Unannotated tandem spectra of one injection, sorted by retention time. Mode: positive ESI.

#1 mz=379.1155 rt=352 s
[379.1174,100]
[163.0754,92]
[345.2396,19]
[105.0345,17]
[164.0774,8]
[145.0652,7]
[107.0500,7]
[377.2338,5]
[133.0667,5]
[353.0885,4]
[95.0841,3]
[135.0420,3]
[147.0762,3]
[346.2518,3]
[159.0808,3]
[317.2435,3]
[83.0888,3]
[313.2144,3]
[106.0363,2]
[165.0563,2]
[233.1517,2]
[157.0904,2]

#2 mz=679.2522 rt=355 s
[365.1360,100]
[337.1053,52]
[366.1384,21]
[338.1095,11]
[367.1405,4]
[676.4064,3]
[676.9142,3]
[335.2196,2]

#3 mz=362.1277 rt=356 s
[163.0748,100]
[105.0331,23]
[362.1276,17]
[164.0785,16]
[215.0229,3]
[106.0366,2]
[197.0125,2]

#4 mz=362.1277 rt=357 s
[163.0751,100]
[105.0332,21]
[164.0784,13]
[362.1273,10]
[301.1093,3]

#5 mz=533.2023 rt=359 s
[362.1285,100]
[163.0753,25]
[363.1308,12]
[503.1376,11]
[105.0334,11]
[399.1112,9]
[149.0602,5]
[504.1432,5]
[521.1506,4]
[301.1097,4]
[197.0125,4]
[164.0778,3]
[215.0222,3]
[179.0024,3]
[351.1460,2]
[364.1241,2]
[400.1192,2]
[381.1022,2]

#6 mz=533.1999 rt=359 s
[362.1284,100]
[163.0754,18]
[503.1383,14]
[363.1324,9]
[105.0330,9]
[399.1115,7]
[504.1418,5]
[301.1092,5]
[215.0236,4]
[521.1467,4]
[197.0116,3]
[164.0788,3]
[149.0594,3]
[179.0015,3]
[364.1264,2]

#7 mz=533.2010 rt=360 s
[362.1283,100]
[163.0757,15]
[503.1378,14]
[363.1318,12]
[105.0333,10]
[399.1118,8]
[521.1487,5]
[197.0118,4]
[215.0230,4]
[301.1092,4]
[504.1411,4]
[364.1248,2]
[164.0790,2]
[179.0014,2]
[400.1158,2]

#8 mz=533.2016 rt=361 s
[362.1282,100]
[503.1374,15]
[163.0753,15]
[105.0333,10]
[363.1311,9]
[399.1124,9]
[521.1485,7]
[197.0115,5]
[504.1425,4]
[301.1098,4]
[215.0236,4]
[179.0020,3]
[381.0988,3]
[522.1515,2]
[160.9907,2]
[400.1158,2]
[164.0788,2]
[319.0481,2]

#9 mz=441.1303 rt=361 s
[163.0751,100]
[101.0702,17]
[164.0794,15]
[105.0312,9]
[343.1573,9]
[438.2846,4]
[438.7914,3]
[253.0202,2]
[311.0556,2]

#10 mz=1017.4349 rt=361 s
[675.2884,100]
[676.2913,29]
[677.2941,14]
[375.0414,12]
[1017.4434,11]
[1014.1116,10]
[497.0747,8]
[163.0760,8]
[1013.6130,8]
[1014.6090,7]
[553.2510,7]
[693.3007,5]
[365.1367,4]
[1015.1105,4]
[294.9790,4]
[678.2874,3]
[369.1603,3]
[498.0784,2]
[479.0684,2]
[679.2869,2]
[1015.6057,2]
[393.0497,2]

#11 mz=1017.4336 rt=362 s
[675.2880,100]
[676.2924,41]
[1014.1136,29]
[1013.6057,23]
[1014.6129,18]
[677.2888,16]
[365.1351,13]
[497.0776,10]
[1015.1250,9]
[693.2980,7]
[375.0427,7]
[859.5176,7]
[1017.4252,7]
[553.2501,6]
[163.0775,6]
[339.1577,6]
[679.3640,5]
[678.2958,4]
[1015.6160,4]
[860.0051,4]
[679.3360,3]
[357.0317,3]

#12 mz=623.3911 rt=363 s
[365.1365,100]
[366.1381,22]
[133.0862,13]
[89.0589,10]
[367.1412,6]
[177.1121,6]
[617.3755,5]
[121.0642,4]
[221.1386,4]
[291.2321,4]
[247.2059,3]
[124.0814,3]
[615.7209,3]
[165.0914,3]
[407.2047,3]
[199.1248,3]
[188.1051,3]
[495.2537,3]
[166.0908,3]
[621.7413,3]
[155.1021,2]
[621.3842,2]

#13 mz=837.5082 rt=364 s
[837.5051,100]
[835.5250,46]
[835.0258,46]
[133.0866,13]
[177.1146,5]
[89.0597,5]
[247.2070,5]
[291.2338,5]
[834.4939,5]
[175.0962,4]
[87.0423,4]
[451.2272,3]
[834.0543,3]
[144.0777,3]
[495.2578,3]
[794.4413,2]
[407.2035,2]
[309.1890,2]
[265.1627,2]
[131.0699,2]
[243.1542,2]
[794.9546,2]

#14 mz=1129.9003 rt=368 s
[359.2945,100]
[753.6030,37]
[360.2979,25]
[754.6055,19]
[341.2847,12]
[735.5920,8]
[755.6113,6]
[323.2730,5]
[249.1856,5]
[195.1388,5]
[736.5952,4]
[209.1543,4]
[177.1633,4]
[263.2003,4]
[149.1322,3]
[342.2870,3]
[361.3020,3]
[163.1481,3]
[223.1696,3]
[245.2277,3]
[277.2160,2]
[191.1793,2]

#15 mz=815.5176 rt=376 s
[815.5136,100]
[811.5602,6]
[812.5690,2]
[729.4010,2]
[813.5159,2]
[89.0597,2]
[133.0831,1]
[811.5020,1]
[814.0128,1]
[142.9498,1]
[811.3701,1]
[730.4003,1]
[177.1133,1]
[287.1455,1]
[248.2080,1]
[186.0856,1]
[470.2537,1]
[90.0628,1]
[144.0755,1]
[517.3035,1]
[567.3170,1]
[375.1994,1]

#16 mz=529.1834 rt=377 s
[529.1834,100]
[526.6469,18]
[526.9800,16]
[133.0848,15]
[527.3245,15]
[177.1128,15]
[233.0798,13]
[341.3093,11]
[89.0600,11]
[166.0910,10]
[518.3273,9]
[85.1000,9]
[121.0644,8]
[291.2309,7]
[526.3109,7]
[165.0898,7]
[455.2542,7]
[254.1441,6]
[188.1042,6]
[526.8104,6]
[342.3084,6]
[247.2077,5]

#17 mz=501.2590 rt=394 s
[501.2589,100]
[445.1951,9]
[215.0438,6]
[401.2082,6]
[371.1260,6]
[427.1850,3]
[446.2045,3]
[389.1332,3]
[498.3462,2]
[345.1465,2]
[443.3324,2]
[428.1796,2]
[497.8289,2]
[498.8285,2]
[141.0556,1]
[374.9908,1]
[287.0626,1]
[399.1926,1]
[499.2731,1]
[499.3777,1]
[372.1281,1]
[400.1877,1]

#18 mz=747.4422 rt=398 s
[445.2324,100]
[446.2363,24]
[389.1699,7]
[315.0976,4]
[447.2404,4]
[259.0338,3]
[333.1081,3]
[179.0673,2]

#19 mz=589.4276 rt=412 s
[589.4294,100]
[587.3830,3]
[587.2957,2]
[131.0873,2]
[101.0724,2]
[125.0953,2]
[269.1898,1]
[90.0544,1]
[133.0876,1]
[381.3103,1]
[395.1955,1]
[149.0615,1]
[219.0847,1]
[249.1564,1]
[265.1964,1]
[425.3162,1]
[165.0570,1]
[430.3530,1]
[472.3118,1]
[384.2345,1]
[409.3406,1]
[145.1000,1]

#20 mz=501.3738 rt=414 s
[501.3759,100]
[499.3754,45]
[498.2810,3]
[115.0760,2]
[498.3777,2]
[441.3230,2]
[101.0717,2]
[254.8212,2]
[87.0409,1]
[499.0403,1]
[166.1329,1]
[233.1482,1]
[470.0463,1]
[497.2761,1]
[276.2020,1]
[292.1733,1]
[471.3437,1]
[467.3208,1]
[177.1183,1]
[425.3154,1]
[122.1063,1]
[105.0701,1]

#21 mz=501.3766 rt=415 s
[501.3762,100]
[499.3749,20]
[498.3643,3]
[117.0908,2]
[498.3014,1]
[115.0749,1]
[493.3365,1]
[166.0959,1]
[99.0796,1]
[498.9140,1]
[236.0624,1]
[144.0730,1]
[487.1591,1]
[457.2165,1]
[133.0985,1]
[211.0577,1]
[379.1885,1]
[161.1307,1]
[291.8329,1]
[370.2381,1]
[469.3347,1]
[495.3189,1]

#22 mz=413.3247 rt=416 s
[413.3260,100]
[411.3612,15]
[411.2854,2]
[149.0596,2]
[393.3503,2]
[275.2761,1]
[233.2382,1]
[397.3464,1]
[97.0632,1]
[397.2911,1]
[233.1436,1]
[316.2725,1]
[212.0647,1]
[351.3212,1]
[187.1126,1]
[165.0918,1]
[185.1239,1]
[396.3085,1]
[179.1460,1]
[207.2193,1]
[149.0974,1]
[93.0711,1]

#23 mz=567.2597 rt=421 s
[567.2623,100]
[564.2729,33]
[565.2709,14]
[549.2486,13]
[565.4024,12]
[435.2213,11]
[565.3748,10]
[490.2372,9]
[524.2782,8]
[422.2022,7]
[523.2824,6]
[521.2495,6]
[221.1383,6]
[421.2120,6]
[550.2508,6]
[525.2852,6]
[89.0587,6]
[506.2730,5]
[539.2603,5]
[564.1473,5]
[523.2336,5]
[466.2317,5]

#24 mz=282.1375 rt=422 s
[252.1290,100]
[282.1371,48]
[229.1222,30]
[264.1283,28]
[223.1130,20]
[231.1184,19]
[241.1192,19]
[222.1151,16]
[144.0968,15]
[207.0950,13]
[180.0749,11]
[209.1132,10]
[243.1157,10]
[215.1154,10]
[245.1030,9]
[215.0915,9]
[149.1411,8]
[229.7462,7]
[165.0545,7]
[167.1446,7]
[199.0926,7]
[200.0878,6]

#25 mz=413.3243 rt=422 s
[413.3241,100]
[411.3626,17]
[411.3087,4]
[175.1106,2]
[109.1001,2]
[275.2730,1]
[395.3587,1]
[145.0990,1]
[163.1096,1]
[121.0609,1]
[137.1006,1]
[192.1626,1]
[277.2221,1]
[226.9829,1]
[273.1881,1]
[110.0641,1]
[178.7809,1]
[207.2119,1]
[221.2245,1]
[111.1125,1]
[115.0744,1]
[105.0439,1]

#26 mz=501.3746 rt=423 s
[501.3773,100]
[499.3731,23]
[482.3896,5]
[142.0854,3]
[229.0421,2]
[498.3514,1]
[155.0075,1]
[484.4000,1]
[498.2685,1]
[499.2472,1]
[177.0961,1]
[185.1136,1]
[193.1222,1]
[351.2015,1]
[464.3721,1]
[115.0757,1]
[126.1362,1]
[154.0846,1]
[201.1224,1]
[99.1188,1]
[124.0729,1]
[391.3105,1]

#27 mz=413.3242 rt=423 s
[413.3244,100]
[411.3638,18]
[411.3059,4]
[151.0761,2]
[395.3159,2]
[163.1472,1]
[121.1000,1]
[275.2774,1]
[354.3241,1]
[393.3480,1]
[147.1152,1]
[205.1169,1]
[149.0578,1]
[157.0984,1]
[123.1215,1]
[165.0901,1]
[107.0870,1]
[290.7116,1]
[97.1068,1]
[179.1509,1]
[396.3216,1]
[148.1260,1]

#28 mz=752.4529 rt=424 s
[324.0889,100]
[177.0334,51]
[306.0751,45]
[749.4744,11]
[201.0855,8]
[195.0408,8]
[165.0914,7]
[326.0860,6]
[749.4438,6]
[695.3607,5]
[696.3859,5]
[203.0367,4]
[748.5305,4]
[288.0655,4]
[290.0508,4]
[367.1272,4]
[437.2990,4]
[750.4647,4]
[402.8676,4]
[267.0237,4]
[447.3204,4]
[131.0315,3]

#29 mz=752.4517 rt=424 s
[324.0868,100]
[177.0330,56]
[306.0764,40]
[130.0491,16]
[165.0894,12]
[749.4990,12]
[326.0793,11]
[308.0747,10]
[437.2554,9]
[749.4495,9]
[752.4551,9]
[288.0644,9]
[750.4436,8]
[749.4057,8]
[307.0784,7]
[438.2464,7]
[325.0859,6]
[452.2822,6]
[179.0329,5]
[695.3809,5]
[337.0739,5]
[337.0986,5]

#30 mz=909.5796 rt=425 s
[909.5799,100]
[906.0012,14]
[907.5642,13]
[906.6046,11]
[805.5175,10]
[863.5915,9]
[591.3464,9]
[905.6426,8]
[597.2735,8]
[337.1001,8]
[905.5134,7]
[395.3176,6]
[511.3370,6]
[906.5119,5]
[315.1792,5]
[477.2299,5]
[907.0878,5]
[189.0748,5]
[133.0883,5]
[345.3651,5]
[569.3591,5]
[864.5778,4]

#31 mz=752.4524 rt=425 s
[324.0854,100]
[177.0324,75]
[306.0752,61]
[437.2483,17]
[165.0919,16]
[178.0358,13]
[325.0877,13]
[288.0659,11]
[130.0486,11]
[749.4600,10]
[195.0424,9]
[749.5146,8]
[249.0476,6]
[306.0286,5]
[533.3778,5]
[337.1021,5]
[429.3692,5]
[675.3877,5]
[149.0368,4]
[285.2164,4]
[748.4897,4]
[748.5392,4]

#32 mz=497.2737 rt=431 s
[497.2729,100]
[495.2561,17]
[495.3286,16]
[441.2119,13]
[385.1475,4]
[494.5677,3]
[442.2132,3]
[365.1936,2]
[393.1804,2]
[494.3527,1]
[142.9501,1]
[329.0849,1]
[155.0103,1]
[315.1804,1]
[176.9617,1]
[379.2513,1]
[269.1310,1]
[421.2431,1]
[483.3650,1]
[283.1736,1]
[177.1163,1]
[367.1321,1]

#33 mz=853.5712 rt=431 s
[497.2803,100]
[498.2821,28]
[495.2541,14]
[379.2840,8]
[441.2175,6]
[499.2853,6]
[142.9483,6]
[380.2878,5]
[849.5339,4]
[499.3421,4]
[393.1925,4]
[851.5403,4]
[497.3571,3]
[808.0062,3]
[497.1704,3]
[501.3549,3]
[493.2288,2]
[365.1852,2]
[850.5188,2]
[495.2057,2]
[337.1075,2]

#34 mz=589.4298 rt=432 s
[589.4286,100]
[411.3634,43]
[412.3653,16]
[587.4000,7]
[587.3025,5]
[429.3701,4]
[81.0690,3]
[586.2466,3]
[586.4934,2]
[307.2639,2]
[586.8558,2]
[351.0508,2]
[89.0607,2]
[395.3669,2]
[571.4181,1]
[173.1302,1]
[573.4310,1]
[586.3722,1]
[164.9862,1]
[425.2760,1]
[85.0258,1]
[587.4645,1]

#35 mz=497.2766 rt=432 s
[497.2787,100]
[495.2581,51]
[365.1927,18]
[393.1872,10]
[495.3391,7]
[441.2186,6]
[140.0697,5]
[366.1957,4]
[442.2149,4]
[385.1558,3]
[495.1981,3]
[494.5656,2]
[494.3424,2]
[121.1038,2]
[133.0863,2]
[483.3581,2]
[155.0126,2]
[283.1721,2]
[479.3819,2]
[176.9568,2]
[459.3469,2]
[171.1420,2]

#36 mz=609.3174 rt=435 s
[609.3135,100]
[607.3900,38]
[607.3133,28]
[606.3552,21]
[549.3033,19]
[565.3544,16]
[566.3755,15]
[201.1532,14]
[606.3260,14]
[233.1590,14]
[373.2396,12]
[536.2599,12]
[176.9913,12]
[163.1187,11]
[605.3947,11]
[413.3824,10]
[179.0377,10]
[189.1367,10]
[256.9239,10]
[307.2624,10]
[101.0681,10]
[265.2533,10]

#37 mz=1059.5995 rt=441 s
[601.3118,100]
[602.3144,28]
[315.0970,12]
[603.3162,6]
[259.0345,5]
[527.2401,4]
[499.2429,4]
[545.2504,4]
[179.0658,3]
[471.1751,2]

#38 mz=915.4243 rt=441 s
[601.3113,100]
[602.3168,28]
[315.0965,10]
[259.0344,6]
[603.3163,6]
[179.0692,4]
[499.2397,3]
[912.6263,2]
[911.6411,2]
[545.2527,2]
[527.2457,2]
[677.9755,2]

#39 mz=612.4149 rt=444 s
[612.4178,100]
[117.0902,10]
[610.4368,9]
[609.4205,8]
[215.1439,7]
[186.1244,6]
[609.3778,6]
[317.1720,5]
[203.0540,5]
[609.3167,5]
[99.0064,4]
[315.1050,4]
[273.1819,4]
[175.1324,4]
[389.1826,4]
[214.8204,4]
[411.3549,4]
[199.0823,3]
[212.0864,3]
[609.9277,3]
[610.3376,3]
[190.1024,3]

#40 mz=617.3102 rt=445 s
[617.3071,100]
[315.0989,10]
[615.4243,10]
[269.1339,9]
[614.4173,9]
[179.0681,9]
[389.1721,8]
[401.2840,8]
[259.0354,8]
[561.2518,6]
[317.1692,6]
[613.9189,4]
[167.0684,4]
[613.4358,4]
[323.0879,4]
[117.0906,4]
[487.1747,3]
[334.1167,3]
[543.2406,3]
[615.3418,3]
[481.2673,3]
[600.4078,2]

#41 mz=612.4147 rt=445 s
[612.4138,100]
[180.9874,9]
[186.1252,7]
[595.3202,7]
[215.1467,5]
[269.1404,5]
[117.0889,5]
[175.1293,5]
[601.4291,4]
[331.0868,4]
[609.9457,4]
[273.1865,4]
[317.1730,4]
[133.0853,3]
[157.1018,3]
[609.3106,3]
[609.3857,3]
[89.0255,3]
[234.1492,3]
[237.0478,3]
[315.1000,3]
[596.3273,3]

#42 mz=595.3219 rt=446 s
[593.2780,100]
[180.9916,54]
[162.9812,16]
[155.0694,15]
[579.3286,14]
[465.1855,14]
[567.3053,14]
[521.2473,13]
[89.0229,12]
[446.2157,12]
[349.1778,11]
[478.2805,10]
[152.9970,9]
[117.0894,8]
[175.1339,8]
[275.2079,8]
[493.2610,8]
[134.9834,7]
[461.2383,7]
[173.0774,7]
[198.9965,7]
[310.3081,7]

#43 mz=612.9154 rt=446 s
[612.9182,100]
[315.0980,13]
[269.1370,13]
[595.3276,12]
[117.0889,11]
[175.1357,11]
[351.1436,9]
[317.1756,7]
[609.4230,7]
[215.1491,7]
[245.1586,6]
[610.4404,6]
[487.3265,6]
[186.1194,5]
[389.2521,5]
[609.9314,5]
[259.0333,5]
[599.4309,5]
[306.1607,5]
[611.3973,5]
[177.0186,4]
[244.1649,4]

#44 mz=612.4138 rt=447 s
[612.4156,100]
[609.3339,10]
[610.4284,6]
[215.1401,6]
[269.1384,5]
[595.3105,4]
[265.1205,4]
[117.0898,4]
[610.3179,4]
[601.4296,4]
[101.0721,4]
[233.1769,4]
[609.4194,3]
[317.1740,3]
[175.1390,3]
[101.0993,3]
[186.1251,3]
[99.0795,2]
[315.1054,2]
[601.9211,2]
[99.0079,2]
[278.9946,2]

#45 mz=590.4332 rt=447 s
[117.0906,100]
[175.1324,56]
[233.1722,23]
[108.0858,22]
[137.1060,19]
[204.1573,16]
[79.0649,16]
[178.1230,16]
[166.1273,15]
[587.4019,14]
[533.2584,14]
[293.2185,13]
[377.2453,11]
[101.0956,10]
[265.1217,9]
[321.1866,9]
[115.0731,9]
[586.8581,9]
[209.0552,8]
[197.1323,8]
[291.2081,8]
[173.1158,8]

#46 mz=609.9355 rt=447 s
[608.3764,100]
[117.0933,87]
[209.0592,82]
[215.1436,71]
[186.1232,60]
[265.1264,54]
[447.2910,51]
[81.0303,40]
[606.3751,37]
[607.4236,35]
[314.2066,34]
[175.1295,34]
[341.2018,30]
[602.4366,30]
[233.1700,27]
[180.9919,27]
[593.4884,26]
[194.1498,26]
[205.0004,26]
[360.2518,25]
[599.3986,25]
[321.1820,24]

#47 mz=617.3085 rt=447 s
[617.3061,100]
[615.4284,13]
[315.0941,13]
[613.9189,7]
[614.4239,6]
[389.1669,5]
[317.1739,5]
[259.0351,4]
[614.5085,4]
[179.0633,4]
[269.1329,4]
[487.1696,3]
[401.2946,3]
[167.0669,3]
[543.2235,3]
[316.1026,3]
[615.3431,3]
[331.0917,2]
[561.2383,2]
[599.4189,2]
[614.9348,2]
[562.2543,2]

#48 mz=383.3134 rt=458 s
[383.3146,100]
[381.2967,88]
[338.3407,49]
[339.3469,9]
[321.3119,6]
[239.2379,5]
[359.1868,5]
[109.0661,4]
[81.0690,4]
[265.2511,4]
[83.0856,4]
[107.0869,4]
[219.0317,3]
[85.1018,3]
[174.9909,3]
[309.2270,3]
[367.3332,3]
[184.1723,3]
[365.3162,3]
[87.0439,3]
[241.8488,3]
[215.1765,3]

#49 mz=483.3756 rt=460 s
[481.3524,100]
[483.3768,98]
[227.1285,6]
[481.5573,5]
[125.0940,4]
[480.5502,3]
[123.1172,3]
[171.0997,3]
[107.0837,3]
[189.1138,3]
[467.3653,2]
[362.2111,2]
[127.0794,2]

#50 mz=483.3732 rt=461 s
[483.3759,100]
[481.3564,64]
[125.0958,8]
[481.2737,6]
[467.3773,6]
[227.1305,3]
[93.0679,3]
[189.1130,3]
[466.3650,3]
[97.0996,3]
[153.1675,3]
[135.0763,3]
[480.3430,3]
[347.1645,2]
[227.1039,2]
[446.3657,2]
[109.1032,2]
[480.3808,2]
[480.5590,2]
[271.1725,2]
[407.2978,2]
[203.1327,2]

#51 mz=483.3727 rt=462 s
[483.3736,100]
[481.3596,23]
[125.0980,5]
[97.1024,5]
[189.1148,4]
[227.1292,3]
[480.5519,2]
[171.1043,2]
[85.1028,2]
[467.3792,1]
[172.1052,1]
[221.2265,1]
[95.0856,1]
[187.1491,1]
[325.2730,1]
[444.3531,1]
[229.1370,1]
[311.2362,1]
[480.3433,1]
[86.1048,1]
[151.1484,1]
[185.1597,1]

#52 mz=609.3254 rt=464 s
[609.3241,100]
[597.3793,37]
[553.2593,19]
[598.3824,18]
[607.3544,13]
[490.3508,11]
[101.0735,11]
[606.4101,10]
[479.2582,10]
[597.8756,10]
[607.4550,9]
[603.4091,8]
[607.4211,8]
[471.3313,8]
[527.7960,8]
[85.0994,7]
[455.1605,7]
[498.2050,7]
[411.1384,7]
[489.3404,7]
[533.3696,7]
[423.1276,7]

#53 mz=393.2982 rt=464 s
[393.2957,100]
[128.0104,9]
[221.1411,8]
[131.0547,7]
[349.2384,7]
[145.1022,6]
[83.0856,6]
[109.1000,6]
[391.3097,5]
[135.1212,5]
[199.1346,5]
[212.2389,5]
[215.1767,5]
[111.0800,4]
[165.1618,4]
[290.2844,4]
[119.0862,4]
[127.1501,4]
[133.1008,4]
[157.1022,4]
[177.1145,4]
[203.1784,4]

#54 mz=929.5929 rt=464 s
[929.5990,100]
[533.3663,12]
[445.3171,6]
[534.3622,6]
[927.6221,5]
[177.1121,5]
[577.3745,5]
[927.5713,5]
[427.2983,5]
[339.2538,5]
[323.0825,5]
[455.1704,4]
[596.3221,4]
[357.2621,4]
[367.1179,4]
[909.6103,4]
[401.2921,4]
[471.3215,4]
[499.2002,4]
[525.2678,4]
[908.5939,4]
[490.3475,3]

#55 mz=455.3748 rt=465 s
[455.3718,100]
[239.2346,16]
[109.1002,15]
[159.1198,14]
[423.3602,13]
[173.1332,12]
[135.1176,11]
[79.0570,9]
[265.2656,9]
[453.3642,8]
[125.0959,8]
[185.1300,7]
[123.1154,7]
[311.2496,7]
[81.0708,7]
[119.0855,7]
[411.2141,6]
[89.0609,6]
[139.1405,6]
[430.2672,6]
[229.2132,6]
[251.0636,6]

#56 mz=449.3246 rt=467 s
[449.3289,100]
[133.0970,10]
[123.1152,8]
[447.3038,8]
[447.3350,7]
[219.0841,7]
[157.1166,6]
[183.0487,6]
[431.3222,6]
[161.0967,6]
[413.3414,6]
[383.2864,6]
[395.3477,6]
[397.3488,6]
[196.1353,5]
[154.1293,5]
[285.2235,5]
[446.2264,5]
[178.1660,5]
[185.1309,5]
[187.1517,5]
[177.1103,5]

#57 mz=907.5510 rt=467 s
[907.5522,100]
[357.2633,4]
[905.6075,4]
[904.5961,4]
[133.0887,3]
[905.5600,3]
[905.5296,2]
[445.3245,2]
[449.3123,2]
[577.3370,2]
[487.3775,2]
[401.2813,2]
[135.1037,2]
[415.2010,2]
[595.3127,2]
[904.5569,2]
[415.2515,2]
[185.0862,2]
[215.0873,2]
[239.1703,2]
[300.9674,2]
[615.3348,2]

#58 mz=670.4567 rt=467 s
[670.4584,100]
[667.5132,22]
[667.9777,16]
[668.4933,16]
[117.0906,12]
[667.4440,11]
[325.1956,7]
[659.9770,6]
[273.1862,5]
[668.4052,5]
[365.1218,5]
[244.1693,5]
[186.1234,4]
[157.1163,4]
[302.2002,4]
[659.4753,3]
[633.4780,3]
[505.3432,3]
[661.4367,3]
[175.1347,3]
[313.1957,3]
[322.2280,3]

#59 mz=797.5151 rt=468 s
[797.5175,100]
[367.1139,17]
[795.5483,14]
[445.3015,13]
[793.5126,12]
[794.5430,11]
[313.2310,11]
[795.4600,10]
[795.5050,9]
[204.0919,8]
[323.0840,7]
[167.1112,7]
[339.2533,7]
[181.1197,6]
[463.2375,6]
[366.1393,6]
[794.5008,6]
[551.3019,6]
[794.4407,6]
[135.1127,5]
[337.1045,5]
[512.2039,5]

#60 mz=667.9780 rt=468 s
[665.4393,100]
[357.2639,29]
[215.1466,28]
[117.0896,28]
[667.9807,24]
[273.1865,22]
[664.4232,20]
[666.4535,20]
[325.2021,19]
[666.4145,17]
[175.1297,16]
[402.2933,16]
[157.1023,14]
[331.2054,13]
[244.1719,12]
[365.1357,12]
[186.1243,12]
[659.9654,12]
[621.4230,11]
[559.3498,10]
[401.2837,10]
[313.2417,10]

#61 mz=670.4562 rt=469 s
[670.4565,100]
[667.9818,13]
[215.1462,10]
[667.5266,10]
[668.4893,8]
[667.4970,8]
[117.0918,6]
[244.1629,6]
[175.1307,5]
[365.1369,4]
[663.9179,3]
[302.7142,3]
[115.0773,3]
[186.1170,3]
[233.1660,3]
[505.3347,3]
[227.1214,2]
[325.2363,2]
[489.3337,2]
[659.9715,2]
[397.2283,2]
[487.3223,2]

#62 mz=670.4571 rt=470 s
[670.4583,100]
[668.4843,10]
[667.5096,9]
[186.1230,7]
[667.9809,7]
[175.1320,6]
[667.4679,5]
[389.2446,4]
[117.0913,4]
[215.1447,3]
[659.4617,3]
[227.1255,3]
[273.1826,3]
[564.3859,3]
[325.2008,3]
[331.2316,3]
[621.4243,2]
[99.0792,2]
[216.1503,2]
[189.1117,2]
[157.1196,2]
[668.2371,2]

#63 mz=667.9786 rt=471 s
[665.4354,100]
[667.9853,39]
[666.4443,38]
[215.1438,31]
[665.3784,24]
[157.1035,21]
[175.1346,17]
[505.3419,13]
[244.1605,13]
[117.0930,12]
[325.1970,10]
[621.4295,10]
[302.2077,10]
[401.2818,10]
[448.2977,10]
[666.3738,10]
[357.2590,10]
[447.2980,9]
[255.1527,9]
[186.1261,8]
[251.1864,8]
[299.7424,8]

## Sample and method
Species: Homo sapiens
MS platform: maXis
Study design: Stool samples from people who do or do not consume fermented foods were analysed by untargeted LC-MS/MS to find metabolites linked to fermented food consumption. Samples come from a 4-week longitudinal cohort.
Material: feces
Title: Danone fermentation study
